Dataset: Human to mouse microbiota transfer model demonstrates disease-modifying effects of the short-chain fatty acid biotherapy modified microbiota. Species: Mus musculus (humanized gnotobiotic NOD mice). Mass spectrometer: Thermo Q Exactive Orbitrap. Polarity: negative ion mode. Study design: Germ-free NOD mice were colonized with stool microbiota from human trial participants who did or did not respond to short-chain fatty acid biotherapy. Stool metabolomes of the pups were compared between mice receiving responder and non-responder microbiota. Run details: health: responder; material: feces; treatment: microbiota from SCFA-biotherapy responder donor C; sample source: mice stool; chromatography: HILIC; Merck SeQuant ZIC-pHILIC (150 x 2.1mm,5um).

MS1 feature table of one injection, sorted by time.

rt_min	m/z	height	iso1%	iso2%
8.56	389.1089	3.7e5	-	-
8.56	201.0666	2.9e5	-	-
8.56	386.1153	2.7e5	-	-
8.57	260.0862	5.9e5	-	-
8.57	383.1267	5.8e5	-	-
8.57	239.0672	3.9e5	-	-
8.57	159.0662	2.9e5	-	-
8.57	217.0354	2.8e5	-	-
8.57	288.1561	2.7e5	-	-
8.57	323.1612	2.6e5	-	-
8.57	372.1290	2.6e5	-	-
8.59	248.1037	1.6e6	-	-
8.59	262.1191	9.3e5	-	-
8.59	111.0086	5.4e5	-	-
8.59	421.1326	5.0e5	-	-
8.59	359.1456	4.5e5	-	-
8.59	336.1679	3.9e5	-	-
8.59	278.1025	3.8e5	-	-
8.59	226.1084	3.7e5	-	-
8.59	317.1353	3.0e5	-	-
8.59	183.0410	2.9e5	-	-
8.59	317.0843	2.8e5	-	-
8.60	139.0512	4.4e5	-	-
8.60	191.0605	4.0e5	-	-
8.62	211.0722	2.2e6	14	-
8.62	221.0124	1.5e6	-	-
8.62	401.1087	7.6e5	-	-
8.62	290.0671	5.4e5	-	-
8.62	248.0785	5.3e5	-	-
8.62	465.1514	4.1e5	-	-
8.62	423.1483	3.0e5	-	-
8.63	257.0666	2.8e6	-	-
8.63	299.1243	1.0e6	-	-
8.63	367.1251	7.1e5	-	-
8.63	317.1138	6.5e5	-	-
8.63	333.0285	6.1e5	-	-
8.63	339.1195	4.7e5	-	-
8.63	247.0390	4.6e5	-	-
8.63	235.0719	3.5e5	-	-
8.63	116.0504	2.7e5	-	-
8.63	197.0930	2.7e5	-	-
8.65	132.0665	2.3e6	-	-
8.65	163.0399	1.1e6	-	-
8.65	166.0535	1.0e6	-	-
8.65	142.0330	4.8e5	-	-
8.65	333.1095	4.8e5	-	-
8.65	292.0494	3.6e5	-	-
8.65	383.0978	2.9e5	-	-
8.65	379.1216	2.7e5	-	-
8.66	142.0508	2.6e6	-	-
8.66	128.0352	2.1e6	-	-
8.66	287.0926	1.5e6	-	-
8.66	143.0461	7.6e5	-	-
8.66	238.0360	4.3e5	-	-
8.66	355.1025	4.0e5	-	-
8.66	240.0989	3.3e5	-	-
8.66	220.0617	3.1e5	-	-
8.66	171.0775	2.9e5	-	-
8.66	348.1498	2.6e5	-	-
8.66	250.0382	2.6e5	-	-
8.66	381.1659	2.6e5	-	-
8.68	267.1235	7.4e5	-	-
8.68	410.1455	4.5e5	-	-
8.68	249.0616	3.4e5	-	-
8.68	131.0348	3.3e5	-	-
8.68	353.1351	3.2e5	-	-
8.68	159.0663	2.7e5	-	-
8.69	139.0399	1.6e6	-	-
8.69	156.0301	9.6e5	-	-
8.69	198.0407	8.7e5	-	-
8.69	212.1039	4.5e5	-	-
8.69	282.1458	3.6e5	-	-
8.69	269.1393	3.3e5	-	-
8.69	250.0940	3.3e5	-	-
8.69	164.0715	3.0e5	-	-
8.69	393.1300	2.8e5	-	-
8.69	359.1143	2.7e5	-	-
8.69	350.0889	2.5e5	-	-
8.71	162.0771	1.1e6	-	-
8.71	191.0018	9.3e5	-	-
8.71	157.0505	9.3e5	-	-
8.71	134.0470	4.7e5	-	-
8.71	221.0932	3.6e5	-	-
8.71	177.0675	3.4e5	-	-
8.71	309.1457	3.4e5	-	-
8.71	296.0771	3.1e5	-	-
8.71	117.0192	3.0e5	-	-
8.71	443.1779	2.6e5	-	-
8.72	156.0773	4.5e5	-	-
8.72	186.0229	4.1e5	-	-
8.72	248.0565	3.0e5	-	-
8.72	223.0720	3.0e5	-	-
8.74	204.0333	4.8e5	-	-
8.74	278.0677	4.1e5	-	-
8.75	298.0928	1.6e6	-	-
8.75	272.1137	6.3e5	-	-
8.75	153.0391	6.3e5	-	-
8.75	283.0465	3.4e5	-	-
8.75	335.1366	3.4e5	-	-
8.75	218.0128	3.2e5	-	-
8.75	557.1417	3.1e5	-	-
8.75	253.2171	2.5e5	-	-
8.77	206.0463	2.1e6	20	-
8.77	380.0977	9.5e5	-	-
8.77	213.0406	7.9e5	-	-
8.77	227.1036	4.8e5	-	-
8.77	182.0821	4.4e5	-	-
8.77	220.1188	3.1e5	-	-
8.77	365.0884	2.8e5	-	-
8.78	262.0389	4.7e5	-	-
8.78	223.1088	4.3e5	-	-
8.78	199.0805	3.4e5	-	-
8.78	307.1031	3.1e5	-	-
8.78	225.1131	3.1e5	-	-
8.80	124.0402	2.7e6	7	-
8.80	149.0718	6.7e5	-	-
8.80	179.0183	3.5e5	-	-
8.80	285.1337	3.3e5	-	-
8.80	368.0987	3.0e5	-	-
8.80	236.1052	3.0e5	-	-
8.81	153.0192	2.5e6	9	-
8.81	175.0246	2.1e6	-	-
8.81	331.1020	1.2e6	-	-
8.81	179.0825	6.9e5	-	-
8.81	182.9967	5.4e5	-	-
8.81	178.0261	5.4e5	-	-
8.81	215.1287	4.7e5	-	-
8.83	217.0828	5.7e5	-	-
8.83	328.0708	4.2e5	-	-
8.83	384.0765	4.1e5	-	-
8.83	317.0333	2.8e5	-	-
8.83	350.0890	2.8e5	-	-
8.84	161.0594	5.3e5	-	-
8.84	170.0820	5.1e5	-	-
8.84	161.0195	3.7e5	-	-
8.84	454.1364	3.4e5	-	-
8.84	351.0390	3.3e5	-	-
8.84	317.1969	3.1e5	-	-
8.84	317.0858	2.6e5	-	-
8.84	237.0413	2.6e5	-	-
8.86	202.0290	1.0e6	-	-
8.86	355.1499	4.8e5	-	-
8.86	428.5871	4.6e5	-	-
8.87	157.0141	2.5e6	-	-
8.87	219.0509	1.0e6	-	-
8.87	99.0450	1.0e6	-	-
8.87	160.0073	5.8e5	-	-
8.87	273.1098	4.3e5	-	-
8.87	213.0600	4.1e5	-	-
8.87	304.0829	3.4e5	-	-
8.87	207.0663	3.0e5	-	-
8.87	119.0501	2.9e5	-	-
8.87	276.0868	2.9e5	-	-
8.87	306.0970	2.8e5	-	-
8.89	443.0897	6.8e5	54	-
8.89	346.1141	5.5e5	-	-
8.89	430.1823	3.2e5	-	-
8.89	85.0293	2.9e5	-	-
8.89	174.1134	2.7e5	-	-
8.89	367.1031	2.7e5	-	-
8.91	113.0243	2.3e6	-	-
8.91	205.0174	8.1e5	-	-
8.91	220.0283	4.5e5	-	-
8.91	308.0780	3.4e5	-	-
8.91	290.0970	3.4e5	-	-
8.91	887.1876	3.4e5	-	-
8.91	411.1427	3.1e5	-	-
8.92	281.0661	1.1e6	-	-
8.92	428.0848	6.4e5	-	-
8.92	329.1142	3.6e5	-	-
8.92	166.0337	3.0e5	-	-
8.92	158.0946	2.9e5	-	-
8.92	236.0786	2.9e5	-	-
8.94	255.0986	2.0e6	-	-
8.94	298.1061	1.1e6	-	-
8.94	164.0645	9.8e5	-	-
8.94	155.0349	9.4e5	-	-
8.94	193.0175	8.1e5	-	-
8.94	358.1138	6.8e5	-	-
8.94	260.0233	6.1e5	-	-
8.94	144.0301	2.7e5	-	-
8.95	289.0930	2.7e6	-	-
8.95	141.0556	7.2e5	-	-
8.95	341.1341	6.6e5	-	-
8.95	517.3162	3.9e5	-	-
8.95	316.0828	3.7e5	-	-
8.95	235.1188	3.4e5	-	-
8.95	857.1754	2.6e5	-	-
8.97	185.0454	2.8e6	12	-
8.97	261.0620	7.6e5	-	-
8.97	264.0182	6.6e5	-	-
8.97	486.2094	3.2e5	-	-
8.97	194.0821	3.0e5	-	-
8.97	137.0243	3.0e5	-	-
8.97	301.1404	3.0e5	-	-
8.98	183.0660	2.2e6	-	-
8.98	266.0666	1.2e6	-	-
8.98	229.0982	8.1e5	-	-
8.98	109.0293	6.3e5	-	-
8.98	329.0868	4.2e5	-	-
8.98	421.1612	3.9e5	-	-
9.00	117.0556	9.8e5	-	-
9.00	145.0658	8.2e5	-	-
9.00	227.0029	4.6e5	-	-
9.00	258.1549	4.0e5	-	-
9.00	202.0438	3.7e5	-	-
9.00	283.0465	3.5e5	-	-
9.00	381.1665	3.0e5	-	-
9.00	121.0293	2.8e5	-	-
9.01	147.0662	2.3e6	-	-
9.01	243.0876	1.5e6	-	-
9.01	276.0988	3.5e5	-	-
9.01	314.0886	2.9e5	-	-
9.01	288.0816	2.8e5	-	-
9.01	297.1094	2.7e5	-	-
9.01	435.1773	2.7e5	-	-
9.01	318.1185	2.6e5	-	-
9.03	382.1618	1.5e6	-	-
9.03	179.0573	3.0e5	-	-
9.03	209.0565	2.5e5	-	-
9.04	314.1235	6.3e5	-	-
9.04	437.1557	4.6e5	-	-
9.06	229.0365	2.5e6	10	-
9.06	413.0801	1.3e6	-	-
9.06	232.1188	8.8e5	-	-
9.06	197.0819	4.1e5	-	-
9.06	391.1182	3.3e5	-	-
9.07	267.1099	1.0e6	-	-
9.07	232.0284	6.8e5	-	-
9.07	827.1665	5.1e5	-	-
9.07	219.7403	4.4e5	-	-
9.07	150.0421	3.2e5	-	-
9.07	211.0472	3.0e5	-	-
9.07	415.1735	2.9e5	-	-
9.09	184.0437	1.7e6	-	-
9.09	209.0819	5.0e5	-	-
9.09	135.0562	2.9e5	-	-
9.09	237.0878	2.9e5	-	-
9.10	130.0508	1.0e6	-	-
9.10	230.0289	9.4e5	-	-
9.10	150.0559	9.4e5	-	-
9.10	413.5814	5.8e5	-	-
9.10	156.0487	4.8e5	-	-
9.10	258.0614	4.5e5	-	-
9.10	273.1340	3.3e5	-	-
9.10	309.0611	2.5e5	-	-
9.12	262.0829	2.3e6	-	-
9.12	187.1087	1.1e6	-	-
9.12	129.0192	7.6e5	-	-
9.12	294.1461	6.4e5	-	-
9.12	177.0768	3.9e5	-	-
9.12	353.1348	3.7e5	-	-
9.12	412.1246	3.5e5	-	-
9.12	362.0627	2.7e5	-	-
9.13	222.0777	6.6e5	-	-
9.13	216.0598	3.7e5	-	-
9.13	335.1238	2.7e5	-	-
9.13	321.1089	2.5e5	-	-
9.15	234.0627	2.0e6	-	-
9.15	207.0872	1.8e6	12	-
9.15	156.0302	1.3e6	-	-
9.15	247.0282	6.6e5	-	-
9.15	256.1302	5.4e5	-	-
9.15	153.0668	3.5e5	-	-
9.15	122.0611	2.9e5	-	-
9.15	168.0300	2.8e5	-	-
9.15	269.1505	2.7e5	-	-
9.16	202.1083	6.7e5	-	-
9.16	187.0723	5.0e5	-	-
9.18	376.1511	4.8e5	-	-
9.18	178.0872	3.6e5	-	-
9.18	307.1292	2.7e5	-	-
9.19	221.0125	1.4e6	-	-
9.19	303.0723	1.2e6	-	-
9.19	148.0767	1.0e6	-	-
9.19	205.0352	9.9e5	-	-
9.19	169.0617	8.9e5	-	-
9.19	211.0281	8.9e5	-	-
9.19	263.0342	6.0e5	-	-
9.19	120.0453	5.0e5	-	-
9.19	325.1400	4.5e5	-	-
9.19	285.0408	3.9e5	-	-
9.19	339.1201	3.1e5	-	-
9.19	357.1668	3.1e5	-	-
9.21	191.0560	1.5e6	-	-
9.21	191.0018	7.3e5	-	-
9.21	347.1247	7.1e5	-	-
9.21	366.1189	3.4e5	-	-
9.21	253.0356	3.1e5	-	-
9.21	352.1036	3.0e5	-	-
9.21	809.3959	3.0e5	-	-
9.21	97.0293	2.7e5	-	-
9.22	404.1957	1.1e6	-	-
9.22	239.1035	3.8e5	-	-
9.22	301.0923	3.4e5	-	-
9.22	360.1293	2.9e5	-	-
9.22	289.1657	2.8e5	-	-
9.22	174.0408	2.8e5	-	-
9.22	178.0179	2.7e5	-	-
9.24	175.0247	1.9e6	-	-
9.24	537.1240	1.6e6	26	-
9.24	280.0947	4.6e5	-	-
9.24	123.0324	3.2e5	-	-
9.25	184.0614	2.4e6	9	-
9.25	371.2183	9.6e5	-	-
9.25	251.0228	6.8e5	-	-
9.25	345.1306	3.6e5	-	-
9.25	403.1241	3.4e5	-	-
9.25	261.0872	3.3e5	-	-
9.25	174.0559	3.1e5	-	-
9.25	242.1142	2.6e5	-	-
9.25	309.1088	2.6e5	-	-
9.27	134.0471	1.9e6	-	-
9.27	268.0592	1.5e6	28	-
9.27	222.9739	1.2e6	-	-
9.27	210.0407	7.7e5	-	-
9.27	455.1403	7.2e5	-	-
9.27	248.0567	5.5e5	-	-
9.27	404.6960	4.1e5	-	-
9.27	332.0983	3.9e5	-	-
9.27	269.4619	3.5e5	-	-
9.27	619.1271	2.7e5	-	-
9.28	236.1038	1.0e6	-	-
9.28	377.1561	1.0e6	-	-
9.28	387.1408	6.3e5	-	-
9.28	267.0982	4.2e5	-	-
9.28	216.0776	3.3e5	-	-
9.28	283.0813	3.0e5	-	-
9.28	369.0493	2.7e5	-	-
9.30	238.0832	1.7e6	-	-
9.30	223.0636	1.0e6	-	-
9.30	144.0665	9.1e5	-	-
9.30	399.5839	3.8e5	-	-
9.30	224.0562	2.5e5	-	-
9.30	296.1136	2.5e5	-	-
9.31	114.0559	1.3e6	-	-
9.31	138.0559	1.2e6	-	-
9.31	172.0458	3.9e5	-	-
9.31	112.0402	3.8e5	-	-
9.31	365.1350	3.6e5	-	-
9.31	295.0814	3.1e5	-	-
9.31	162.0771	2.7e5	-	-
9.31	254.1149	2.6e5	-	-
9.33	190.0178	2.3e6	-	-
9.33	390.0495	6.0e5	-	-
9.33	348.1292	2.8e5	-	-
9.33	530.1286	2.8e5	-	-
9.33	170.0935	2.5e5	-	-
9.34	266.1030	6.9e5	-	-
9.34	335.0608	4.4e5	-	-
9.34	331.1180	3.9e5	-	-
9.34	453.1010	3.3e5	-	-
9.34	414.1402	2.9e5	-	-
9.36	345.0978	8.6e5	-	-
9.36	165.0667	7.7e5	-	-
9.36	185.1056	4.4e5	-	-
9.36	229.0175	3.4e5	-	-
9.37	174.0770	1.5e6	-	-
9.37	381.1302	6.1e5	-	-
9.37	200.0646	4.5e5	-	-
9.37	139.0512	3.7e5	-	-
9.37	252.0991	3.6e5	-	-
9.37	235.0706	3.4e5	-	-
9.37	338.0890	3.3e5	-	-
9.37	309.1460	2.8e5	-	-
9.39	121.0582	8.4e5	-	-
9.39	282.0615	3.3e5	-	-
9.41	173.0454	2.3e6	-	-
9.41	332.0776	2.0e6	23	-
9.41	273.0615	1.3e6	-	-
9.41	275.0752	1.1e6	-	-
9.41	399.0811	8.3e5	-	-
9.41	371.0766	8.2e5	-	-
9.41	316.0340	5.2e5	-	-
9.41	227.1148	4.8e5	-	-
9.41	370.1139	4.3e5	-	-
9.41	227.0229	3.4e5	-	-
9.41	301.1405	3.3e5	-	-
9.42	213.0516	1.1e6	-	-
9.42	185.0567	8.3e5	-	-
9.42	225.0405	6.2e5	-	-
9.42	358.1130	5.9e5	-	-
9.42	207.0509	5.0e5	-	-
9.42	407.1128	4.8e5	-	-
9.42	319.1412	4.5e5	-	-
9.42	267.1353	3.8e5	-	-
9.42	799.1707	3.5e5	-	-
9.42	242.0249	3.1e5	-	-
9.42	90.9712	2.6e5	-	-
9.44	267.0472	1.1e6	-	-
9.44	123.0562	4.2e5	-	-
9.45	213.0880	1.2e6	-	-
9.45	201.0516	8.6e5	-	-
9.45	240.0281	8.6e5	-	-
9.45	223.1087	4.1e5	-	-
9.47	204.0511	1.9e6	-	-
9.47	249.0982	5.4e5	-	-
9.47	153.0376	4.8e5	-	-
9.47	181.0340	3.2e5	-	-
9.47	428.5873	3.1e5	-	-
